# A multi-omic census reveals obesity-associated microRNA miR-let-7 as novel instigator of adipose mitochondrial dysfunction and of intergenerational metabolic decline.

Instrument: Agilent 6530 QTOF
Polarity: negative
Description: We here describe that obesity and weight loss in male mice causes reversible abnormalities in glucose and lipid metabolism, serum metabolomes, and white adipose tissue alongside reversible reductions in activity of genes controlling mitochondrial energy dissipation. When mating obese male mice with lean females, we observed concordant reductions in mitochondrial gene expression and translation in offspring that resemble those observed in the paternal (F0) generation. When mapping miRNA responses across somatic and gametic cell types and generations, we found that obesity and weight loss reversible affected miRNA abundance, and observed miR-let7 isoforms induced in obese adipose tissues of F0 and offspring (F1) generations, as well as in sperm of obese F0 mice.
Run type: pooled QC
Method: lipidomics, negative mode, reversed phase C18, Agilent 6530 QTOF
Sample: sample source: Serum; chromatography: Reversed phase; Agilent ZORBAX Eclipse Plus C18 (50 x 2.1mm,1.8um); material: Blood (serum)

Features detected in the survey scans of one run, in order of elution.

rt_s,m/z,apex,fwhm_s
664,448.0334,4.7e2,4
664,481.1648,4.3e2,35
664,974.9298,4.3e2,8
664,936.9912,4.2e2,31
665,341.1138,8.5e2,3
665,138.0205,6.8e2,7
665,302.9990,6.4e2,16
665,575.0166,4.9e2,25
665,161.0462,4.6e2,9
665,620.0291,4.1e2,7
666,358.9963,1.2e3,27
666,397.2264,7.5e2,64
666,930.9728,5.0e2,7
666,203.1016,4.2e2,7
666,366.0327,3.9e2,6
666,307.0281,9.6e2,78
666,602.9797,7.9e2,9
666,806.9932,7.8e2,16
666,865.0204,7.5e2,35
666,366.9987,6.9e2,7
666,636.0091,6.8e2,26
666,512.9719,4.9e2,12
669,441.2515,8.9e2,22
669,423.1347,8.5e2,30
669,282.9738,8.3e2,16
669,766.9800,7.5e2,68
669,241.2193,6.9e2,8
669,650.9916,6.7e2,28
669,1037.0103,6.4e2,7
669,181.0720,6.3e2,13
669,377.0941,6.1e2,15
669,335.2198,6.0e2,15
669,808.9776,4.9e2,21
669,361.1273,4.6e2,12
670,376.1019,1.4e3,34
670,353.2028,1.1e3,21
670,580.3952,1.1e3,54
670,227.2019,9.6e2,39
670,340.1257,7.6e2,21
670,261.1381,7.6e2,13
670,139.0058,7.1e2,21
670,593.0267,6.4e2,11
670,446.2026,1.4e3,103
670,325.1833,1.4e3,23
670,282.2512,1.2e3,30
670,467.3053,1.2e3,56
670,520.9699,1.1e3,38
670,363.2497,9.1e2,28
670,441.2602,8.4e2,7
670,375.1783,7.6e2,25
670,359.1888,7.4e2,8
670,776.6142,7.2e2,29
670,581.0213,6.7e2,7
670,890.9842,6.1e2,16
670,308.0024,5.2e2,13
670,347.1471,4.8e2,34
670,1094.9799,4.6e2,15
670,278.1823,4.4e2,11
672,311.1686,1.4e3,40
672,613.0039,1.4e3,145
672,134.0466,9.6e2,64
672,611.3099,9.6e2,57
672,383.0143,5.7e2,17
672,894.9848,5.5e2,12
672,261.0583,5.0e2,18
672,169.0157,4.9e2,27
672,479.3249,4.6e2,8
672,842.9780,4.0e2,9
674,337.2317,1.3e3,15
674,100.9996,1.2e3,12
674,319.2299,1.1e3,40
674,1176.7734,6.8e2,7
674,581.3905,6.5e2,67
674,422.9944,6.4e2,79
674,157.0821,6.3e2,5
674,687.0083,6.1e2,22
674,299.1931,5.4e2,14
674,711.0216,5.0e2,14
674,303.0038,4.9e2,11
674,467.0084,4.6e2,10
675,203.0309,1.0e3,11
675,438.9683,9.6e2,25
675,202.0358,8.8e2,11
675,547.0163,7.3e2,26
675,365.0300,1.3e3,45
675,400.1460,1.3e3,32
675,284.2669,8.6e2,30
675,241.2166,7.8e2,15
675,352.2113,7.5e2,36
675,401.1327,7.3e2,22
675,297.0864,7.0e2,9
675,113.1048,6.3e2,5
675,514.3216,5.3e2,37
675,311.2931,4.6e2,11
675,1062.0117,4.4e2,11
677,389.2924,1.1e3,37
677,449.0043,1.0e3,37
677,777.0079,9.2e2,162
677,339.1990,7.2e2,29
677,306.2163,7.1e2,13
677,415.3036,6.8e2,34
677,693.0173,5.5e2,4
677,568.9962,4.8e2,14
677,417.3179,4.8e2,22
677,799.0049,4.8e2,22
677,486.9871,4.7e2,18
677,321.2133,4.5e2,12
677,1100.9968,4.4e2,14
678,409.3110,9.8e2,40
678,1034.3348,9.8e2,9
678,474.4038,7.4e2,49
678,367.3559,7.2e2,40
678,529.0352,6.8e2,10
678,157.1227,5.9e2,14
678,895.0061,5.8e2,26
678,381.3712,5.0e2,11
678,448.1721,4.5e2,15
678,431.3351,4.4e2,18
680,531.0069,9.0e2,9
680,301.0097,9.0e2,26
680,489.2778,7.4e2,12
680,522.9954,6.5e2,15
680,717.0285,6.4e2,19
680,116.9293,4.9e2,15
680,480.9837,4.1e2,20
684,59.0990,1.3e3,33
684,297.1486,7.0e2,18
684,854.9949,6.8e2,53
684,225.9926,6.8e2,10
684,909.0021,6.2e2,34
684,650.9933,6.2e2,10
684,676.9808,4.9e2,30
684,760.9789,4.7e2,20
684,702.0335,4.5e2,13
684,101.0010,1.2e3,11
684,353.2055,1.0e3,33
684,447.0198,1.0e3,13
684,642.9957,8.3e2,38
684,663.0217,7.8e2,29
684,159.1099,7.7e2,13
684,171.0985,7.4e2,11
684,635.0334,7.1e2,24
684,538.0240,6.9e2,25
684,612.3148,5.5e2,12
684,403.1139,5.4e2,7
684,233.0351,4.9e2,14
684,417.0365,1.3e3,41
684,447.0289,1.3e3,29
684,731.0136,1.1e3,29
684,225.9975,7.2e2,31
684,686.9941,6.6e2,10
684,396.9827,5.9e2,28
684,1012.9841,5.0e2,12
684,447.2011,4.7e2,8
684,994.9638,4.5e2,12
687,113.0725,1.3e3,19
687,472.0050,8.3e2,30
687,102.9343,7.4e2,45
687,464.1405,7.1e2,22
687,813.0185,6.7e2,49
687,633.2292,5.3e2,8
687,1020.9638,4.3e2,11
687,605.0065,7.2e2,18
687,463.1853,6.0e2,16
687,643.2153,5.4e2,18
687,1043.0249,5.2e2,13
687,379.0900,4.7e2,11
688,160.9750,1.4e3,88
688,806.9943,8.5e2,31
688,294.1785,5.7e2,8
688,241.0945,5.7e2,20
688,940.9919,5.0e2,19
688,739.0083,5.0e2,31
688,383.0085,4.1e2,5
688,485.2704,4.0e2,7
689,341.1101,1.1e3,84
689,253.0343,8.6e2,8
689,139.0089,7.1e2,31
689,807.0042,7.1e2,11
689,930.9789,6.0e2,14
689,292.2014,6.0e2,8
689,306.2217,5.7e2,11
689,241.2181,5.4e2,32
689,441.2573,5.2e2,5
689,575.0230,5.1e2,9
689,620.0252,4.7e2,17
689,1119.0039,4.4e2,8
689,799.0223,4.3e2,8
689,1032.9733,4.2e2,9
692,421.1552,1.2e3,53
692,531.4673,1.1e3,126
692,745.0102,6.2e2,11
692,874.9954,5.2e2,17
692,726.9853,4.9e2,8
692,739.0144,4.9e2,8
692,286.1812,4.8e2,9
692,512.3519,4.6e2,26
692,984.9838,4.3e2,7
692,976.9800,4.1e2,8
692,527.4453,1.0e3,228
692,440.9972,1.0e3,50
692,308.0009,7.8e2,8
692,202.0358,7.3e2,8
692,282.2526,6.9e2,8
692,880.0412,6.6e2,14
692,170.0064,4.8e2,14
692,890.9742,4.6e2,17
692,203.0334,8.8e2,17
692,159.1121,8.2e2,48
692,217.1623,6.5e2,11
692,897.0024,6.4e2,9
692,242.0633,6.1e2,32
692,921.0242,5.0e2,35
692,139.0049,5.0e2,14
692,792.8590,4.7e2,10
695,159.0790,1.4e3,16
695,604.9984,7.7e2,7
695,269.2477,6.0e2,10
695,381.2238,5.4e2,7
695,656.8876,4.8e2,7
695,783.0224,1.2e3,51
695,155.0295,1.0e3,18
695,101.0174,9.3e2,20
695,219.0084,6.9e2,7
695,949.0041,6.3e2,18
695,489.2905,6.2e2,24
695,367.0191,5.5e2,7
695,978.9834,5.0e2,17
695,504.1272,4.7e2,16
695,261.0593,4.5e2,7
695,972.9758,4.2e2,12
695,587.0038,1.3e3,10
695,179.0571,9.9e2,67
695,219.0047,9.0e2,13
695,128.0342,7.1e2,12
695,620.0207,6.6e2,43
695,339.1980,6.0e2,35
695,385.0016,5.7e2,29
695,941.0122,4.6e2,16
695,868.0004,4.5e2,8
695,486.9936,4.5e2,10
697,805.9883,1.2e3,16
697,602.9749,1.0e3,39
697,203.0300,7.8e2,32
697,560.9976,7.7e2,24
697,138.0208,6.0e2,21
697,192.9589,5.6e2,24
697,284.2719,5.5e2,8
697,261.1356,5.2e2,13
697,397.2256,5.0e2,28
697,467.0028,4.7e2,8
697,621.9961,4.5e2,13
697,404.0053,3.9e2,11
699,277.1822,1.3e3,10
699,287.9940,1.3e3,7
699,422.1356,1.3e3,6
699,731.0095,1.2e3,15
699,409.3119,9.9e2,21
699,695.0069,9.6e2,39
699,308.0042,8.8e2,8
699,511.0192,6.9e2,6
699,1100.9966,5.7e2,20
699,282.2505,1.2e3,13
699,358.9978,1.1e3,18
699,403.1205,7.7e2,24
699,325.1864,7.2e2,13
699,480.9764,5.8e2,16
699,894.9908,4.7e2,8
699,799.0095,4.7e2,11
699,1118.9969,4.6e2,6
699,1004.9532,4.3e2,6
699,202.0305,7.2e2,14
699,373.2039,7.1e2,14
699,160.0589,6.3e2,23
699,340.1252,6.3e2,15
699,161.0435,5.0e2,16
699,302.9992,4.8e2,7
699,202.9869,4.6e2,10
699,856.9874,4.3e2,12
699,562.9870,3.9e2,9
703,530.9996,1.1e3,19
703,389.0329,9.7e2,12
703,478.9911,8.0e2,58
703,874.0287,5.5e2,52
703,833.0093,1.1e3,68
703,376.1027,8.3e2,27
703,859.0116,7.2e2,93
703,203.1009,6.0e2,6
703,958.9702,5.6e2,74
703,770.9903,5.4e2,7
703,1020.9795,4.7e2,13
703,984.9933,4.1e2,12
703,464.1329,7.0e2,23
703,745.0149,6.6e2,15
703,657.0202,6.3e2,34
703,786.0062,5.9e2,32
703,888.9888,5.8e2,41
703,212.0930,5.3e2,9
703,94.9834,4.4e2,9
705,684.9803,9.3e2,45
705,423.1345,6.7e2,12
705,529.0162,6.7e2,9
705,179.0607,6.1e2,12
705,594.9761,5.3e2,14
705,410.3127,4.8e2,31
705,575.0241,4.6e2,12
705,155.0759,4.6e2,16
705,970.9941,4.2e2,8
705,292.2013,4.1e2,20
705,818.9919,4.0e2,15
708,159.0754,1.2e3,8
708,240.9791,1.1e3,23
708,301.0053,9.0e2,21
708,865.0270,6.5e2,12
708,467.0090,5.5e2,12
708,130.9460,4.8e2,12
708,277.1859,1.2e3,19
708,400.1469,1.1e3,46
708,253.0334,1.1e3,26
708,311.1705,6.2e2,8
708,294.1768,5.6e2,13
708,711.0197,5.3e2,14
708,61.0175,4.9e2,8
708,661.0126,4.4e2,13
708,890.9730,4.3e2,16
708,144.9927,4.1e2,19
709,365.0319,1.4e3,18
709,686.9999,1.1e3,10
709,353.2095,7.6e2,11
709,949.0092,7.6e2,76
709,238.9988,6.9e2,13
709,352.2135,6.7e2,39
709,717.0341,6.7e2,27
709,219.0066,6.6e2,7
709,401.1373,6.6e2,16
709,704.0056,6.3e2,73
709,195.0845,5.7e2,11
709,726.9752,5.6e2,20
709,483.1316,5.6e2,20
709,1054.9684,5.2e2,11
709,881.0120,4.1e2,16
711,611.0165,6.8e2,16
711,650.9942,6.3e2,30
711,363.1372,6.3e2,12
711,269.2447,5.6e2,16
711,441.2514,5.4e2,20
712,288.0131,1.4e3,19
712,449.0034,8.7e2,11
712,604.9921,8.1e2,13
712,793.0082,7.5e2,24
712,848.9883,7.4e2,24
712,217.1626,6.8e2,9
712,629.0170,6.6e2,45
712,146.9696,6.5e2,37
712,895.0101,5.6e2,16
712,978.9977,5.3e2,20
712,657.0071,5.3e2,7
712,568.9931,5.2e2,24
714,560.9882,8.3e2,38
714,465.0170,8.2e2,11
714,702.0281,7.2e2,23
714,1031.0007,6.2e2,35
714,930.9831,6.0e2,24
714,994.9585,4.1e2,20
715,160.9776,1.3e3,27
715,587.0015,1.3e3,88
715,482.1502,1.1e3,59
715,642.9957,1.1e3,31
715,440.9947,1.0e3,23
715,98.9406,9.8e2,51
715,446.2020,8.7e2,51
715,551.2227,7.7e2,28
715,389.2923,7.2e2,11
715,303.0039,6.9e2,16
715,197.9621,6.1e2,25
715,270.0895,5.4e2,9
715,378.0973,5.2e2,8
715,896.9958,5.0e2,29
715,292.0392,4.8e2,17
715,499.1735,4.2e2,11
715,869.0009,3.9e2,10
715,374.9943,1.1e3,18
715,833.0154,1.0e3,13
715,356.9639,8.4e2,50
715,724.9970,8.1e2,61
715,478.9845,7.3e2,11
715,472.0102,7.3e2,6
715,271.0872,6.1e2,23
715,739.0105,5.7e2,21
715,94.9848,5.7e2,8
715,1103.0022,4.7e2,11
715,988.9586,4.6e2,8
715,881.0231,4.5e2,14
715,441.2611,4.4e2,8
715,377.0933,4.3e2,7
715,868.0135,4.1e2,8
716,383.1729,1.4e3,69
716,227.1993,6.4e2,11
716,469.2721,6.0e2,10
716,1029.0085,5.1e2,15
